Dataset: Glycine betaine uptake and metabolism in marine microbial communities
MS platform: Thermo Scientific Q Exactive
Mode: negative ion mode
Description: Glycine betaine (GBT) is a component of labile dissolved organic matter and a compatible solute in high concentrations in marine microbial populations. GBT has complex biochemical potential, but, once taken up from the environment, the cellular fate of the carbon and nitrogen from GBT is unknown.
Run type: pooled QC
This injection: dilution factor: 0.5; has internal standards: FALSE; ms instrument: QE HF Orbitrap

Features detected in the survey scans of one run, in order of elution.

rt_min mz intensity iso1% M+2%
9.65 117.0184 1.5e5 - -
9.67 119.9460 1.1e5 - -
9.68 123.9011 5.1e5 - -
9.68 60.9568 3.1e5 - -
9.68 112.9982 2.1e5 - -
9.68 346.8725 2.0e5 - -
9.68 284.2682 8.5e4 - -
9.70 166.9568 4.6e5 - -
9.70 215.0741 2.0e5 - -
9.70 78.9177 1.8e5 - -
9.70 152.0016 1.6e5 - -
9.72 187.0972 3.0e5 - -
9.72 228.9319 2.9e5 - -
9.72 188.9389 2.6e5 - -
9.72 111.0553 9.9e4 - -
9.73 244.0829 2.5e5 - -
9.73 116.9335 1.8e5 - -
9.75 228.0285 1.8e5 - -
9.75 294.9041 1.7e5 - -
9.75 60.9739 1.7e5 - -
9.75 348.8702 1.7e5 - -
9.75 256.2367 1.5e5 - -
9.75 210.0593 1.4e5 - -
9.75 127.8965 1.0e5 - -
9.78 61.9987 2.0e5 - -
9.79 166.0537 5.2e5 - -
9.79 80.9157 1.7e5 - -
9.81 65.0134 1.7e5 - -
9.82 61.0170 5.6e5 - -
9.82 60.9665 2.7e5 - -
9.82 244.9039 2.0e5 - -
9.82 312.9023 1.9e5 - -
9.82 172.9763 1.4e5 - -
9.84 227.9158 1.3e5 - -
9.84 256.8908 1.2e5 - -
9.86 228.0226 2.2e5 - -
9.86 129.0912 1.3e5 - -
9.86 182.9550 1.1e5 - -
9.87 85.0284 1.6e5 - -
9.87 297.8859 1.2e5 - -
9.87 76.9688 9.8e4 - -
9.89 114.9352 3.3e5 - -
9.89 101.0234 1.7e5 - -
9.89 275.0756 1.3e5 - -
9.89 75.9935 1.2e5 - -
9.90 71.0127 4.4e5 - -
9.90 239.9235 9.8e4 - -
9.94 293.1762 1.1e5 - -
9.95 163.0619 4.5e5 - -
9.95 136.0508 4.4e5 - -
9.95 134.0351 4.0e5 - -
9.95 162.0667 2.2e5 - -
9.95 60.9773 2.0e5 - -
9.95 177.0777 1.9e5 - -
9.95 110.0349 1.9e5 - -
9.95 138.0664 1.8e5 - -
9.95 99.0189 1.6e5 - -
9.95 137.0348 1.4e5 - -
9.95 236.9151 1.4e5 - -
9.95 141.0006 1.0e5 - -
9.95 138.0188 9.9e4 - -
9.97 129.0184 3.9e5 - -
9.98 105.0448 4.3e5 - -
9.98 60.9798 2.6e5 - -
9.98 95.0240 2.0e5 - -
9.98 125.0347 1.5e5 - -
10.00 125.8992 2.0e5 - -
10.00 115.0391 1.9e5 - -
10.02 61.0359 3.1e5 - -
10.03 150.0665 3.0e5 - -
10.03 328.8796 1.4e5 - -
10.03 149.0461 1.3e5 - -
10.03 88.0029 1.1e5 - -
10.05 114.9352 3.0e5 - -
10.05 82.0399 2.9e5 - -
10.05 60.9789 2.4e5 - -
10.06 63.9995 1.4e5 - -
10.06 199.1701 1.4e5 - -
10.09 60.9722 1.3e5 - -
10.11 157.0512 3.8e5 - -
10.11 61.0271 3.2e5 - -
10.11 293.1765 1.1e5 - -
10.13 60.9669 4.9e5 - -
10.13 167.0204 4.5e5 - -
10.13 131.0355 4.2e5 - -
10.13 121.0510 3.7e5 - -
10.13 159.0669 3.5e5 - -
10.13 107.0434 3.4e5 - -
10.13 118.0401 3.3e5 - -
10.13 133.0510 3.2e5 - -
10.13 68.0131 3.0e5 - -
10.13 110.0350 2.4e5 - -
10.13 173.0827 2.3e5 - -
10.13 121.0398 1.6e5 - -
10.13 172.0624 1.6e5 - -
10.13 114.0186 9.9e4 - -
10.16 61.0036 3.7e5 - -
10.16 244.9037 1.8e5 - -
10.16 294.9045 1.5e5 - -
10.17 228.0257 2.0e5 - -
